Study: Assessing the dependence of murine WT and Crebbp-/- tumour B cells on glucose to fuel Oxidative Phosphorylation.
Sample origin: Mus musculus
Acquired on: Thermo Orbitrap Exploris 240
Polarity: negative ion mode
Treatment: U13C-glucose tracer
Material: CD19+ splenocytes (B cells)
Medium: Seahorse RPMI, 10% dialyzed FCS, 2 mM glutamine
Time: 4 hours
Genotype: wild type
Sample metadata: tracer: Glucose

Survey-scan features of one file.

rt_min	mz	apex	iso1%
9.05	180.004	4.6e4	-
9.05	444.971	4.6e4	-
9.05	429.077	3.9e4	-
9.05	708.060	3.5e4	-
9.05	796.139	3.4e4	-
9.06	340.998	3.0e5	-
9.06	391.954	2.1e5	-
9.06	313.977	1.6e5	-
9.06	373.944	1.6e5	-
9.06	563.069	8.3e4	-
9.06	704.089	8.2e4	-
9.06	318.987	6.0e4	-
9.06	263.942	5.2e4	-
9.08	400.990	2.0e5	-
9.08	141.015	9.8e4	-
9.08	542.009	9.0e4	-
9.08	281.953	5.9e4	-
9.08	142.016	3.9e4	-
9.09	259.971	4.2e5	-
9.09	297.955	3.7e5	-
9.09	431.039	3.5e5	-
9.09	357.947	2.7e5	-
9.09	139.007	2.5e5	-
9.09	333.059	1.8e5	-
9.09	219.978	1.4e5	-
9.09	275.936	1.1e5	-
9.09	379.008	1.0e5	-
9.09	449.076	9.7e4	-
9.09	204.051	5.1e4	-
9.09	192.920	4.6e4	-
9.09	430.036	4.0e4	-
9.09	189.004	3.4e4	-
9.09	88.988	3.3e4	-
9.11	335.966	2.4e5	-
9.11	455.924	2.0e5	-
9.11	574.962	1.4e5	-
9.11	553.901	1.3e5	-
9.11	255.913	7.7e4	-
9.11	96.966	7.0e4	-
9.11	356.862	5.1e4	-
9.11	307.007	4.7e4	-
9.13	433.942	4.5e5	-
9.13	96.960	2.2e5	-
9.13	672.939	2.0e5	-
9.13	523.999	1.8e5	-
9.13	651.878	1.7e5	-
9.13	555.865	1.7e5	-
9.13	653.842	1.5e5	-
9.13	749.856	1.2e5	-
9.13	751.819	9.7e4	-
9.13	288.997	7.1e4	-
9.13	529.016	5.9e4	-
9.13	457.888	5.5e4	-
9.13	336.885	4.6e4	-
9.13	166.066	3.5e4	-
9.14	531.919	6.9e5	-
9.14	196.951	5.3e5	-
9.14	629.896	4.8e5	-
9.14	96.967	2.9e5	-
9.14	727.873	2.7e5	-
9.14	825.850	2.0e5	-
9.14	178.884	1.4e5	-
9.14	165.058	1.0e5	-
9.14	849.796	7.6e4	-
9.14	815.320	6.8e4	-
9.14	847.832	6.0e4	-
9.14	621.976	5.7e4	-
9.14	97.041	5.4e4	-
9.14	717.343	4.7e4	-
9.14	133.052	4.6e4	-
9.14	766.332	4.5e4	-
9.16	755.341	1.2e5	-
9.16	612.801	1.1e5	-
9.16	96.982	9.3e4	-
9.16	706.352	8.3e4	-
9.16	96.957	7.3e4	-
9.16	827.293	6.2e4	-
9.16	778.304	5.2e4	-
9.16	220.179	4.7e4	-
9.16	776.861	4.7e4	-
9.16	182.997	3.9e4	-
9.16	301.023	3.6e4	-
9.17	880.785	2.6e5	-
9.17	198.893	1.9e5	-
9.17	804.329	1.5e5	-
9.17	292.915	1.2e5	-
9.17	852.283	7.2e4	-
9.17	816.301	6.4e4	-
9.17	790.375	5.3e4	-
9.17	217.066	4.1e4	-
9.19	840.310	3.0e5	16
9.19	194.940	2.8e5	-
9.19	398.886	2.1e5	-
9.19	176.931	1.8e5	-
9.19	490.881	1.4e5	-
9.19	194.954	1.1e5	-
9.19	194.937	9.0e4	-
9.19	176.942	7.8e4	-
9.19	132.946	7.1e4	-
9.19	554.779	5.8e4	-
9.19	784.812	5.5e4	-
9.19	176.969	4.2e4	-
9.19	76.093	4.2e4	-
9.19	235.170	4.1e4	-
9.19	86.043	3.9e4	-
9.19	334.873	3.9e4	-
9.19	170.046	3.9e4	-
9.19	299.044	3.7e4	-
9.19	121.041	3.5e4	-
9.20	782.808	5.3e5	-
9.20	178.940	4.4e5	-
9.20	194.952	2.9e5	-
9.20	194.951	2.9e5	-
9.20	316.869	2.4e5	-
9.20	176.941	1.9e5	-
9.20	732.722	1.4e5	-
9.20	634.745	1.1e5	-
9.20	195.951	1.0e5	-
9.20	226.930	7.8e4	-
9.20	165.021	7.3e4	-
9.20	73.231	7.2e4	-
9.20	744.810	6.1e4	-
9.20	686.835	5.3e4	-
9.20	839.363	4.7e4	-
9.20	194.933	4.4e4	-
9.20	767.314	4.3e4	-
9.20	194.909	3.7e4	-
9.20	125.024	3.5e4	-
9.22	298.858	3.0e5	-
9.22	806.754	2.2e5	-
9.22	742.333	1.9e5	16
9.22	176.940	1.4e5	-
9.22	74.025	1.4e5	-
9.22	889.298	1.2e5	-
9.22	793.799	1.1e5	-
9.22	397.889	7.8e4	-
9.22	280.848	6.4e4	-
9.22	194.956	6.1e4	-
9.22	140.977	5.4e4	-
9.22	176.944	4.5e4	-
9.22	692.817	4.5e4	-
9.22	298.046	4.5e4	-
9.22	126.031	3.8e4	-
9.22	126.965	3.6e4	-
9.23	73.030	4.7e5	4
9.23	791.322	4.0e5	20
9.23	706.813	2.8e5	-
9.23	496.863	2.3e5	-
9.23	708.776	1.4e5	-
9.23	292.913	1.1e5	-
9.23	588.858	9.8e4	-
9.23	495.867	7.4e4	-
9.23	842.787	7.4e4	-
9.23	803.294	5.1e4	-
9.25	194.941	2.3e5	-
9.25	636.796	4.4e4	-
9.25	763.785	3.8e4	-
9.25	716.763	3.4e4	-
9.26	170.997	5.0e5	-
9.26	176.932	1.3e5	-
9.26	820.755	9.4e4	-
9.26	817.745	5.6e4	-
9.26	741.386	5.0e4	-
9.26	322.045	3.7e4	-
9.28	194.942	2.0e5	-
9.28	130.087	6.5e4	-
9.28	731.740	4.7e4	-
9.28	239.060	4.0e4	-
9.28	166.066	3.9e4	-
9.28	172.993	3.8e4	-
9.28	224.028	3.8e4	-
9.28	802.348	3.5e4	-
9.28	812.775	3.4e4	-
9.30	804.791	1.8e5	-
9.30	797.942	7.0e4	-
9.30	640.765	5.3e4	-
9.30	616.820	4.3e4	-
9.30	213.077	4.3e4	-
9.30	775.758	4.2e4	-
9.30	603.768	3.6e4	-
9.30	512.847	3.5e4	-
9.30	553.902	3.4e4	-
9.31	624.801	4.0e5	-
9.31	230.991	1.2e5	-
9.31	750.733	9.6e4	-
9.31	109.041	8.7e4	-
9.31	718.786	5.9e4	-
9.31	824.746	5.3e4	-
9.31	756.783	4.8e4	-
9.31	665.808	3.9e4	-
9.33	608.836	4.6e5	-
9.33	652.756	2.0e5	17
9.33	726.769	8.0e4	-
9.33	538.819	6.6e4	-
9.33	238.977	5.3e4	-
9.33	755.802	4.4e4	-
9.33	185.112	4.1e4	-
9.33	678.763	3.9e4	-
9.33	297.153	3.6e4	-
9.33	116.007	3.4e4	-
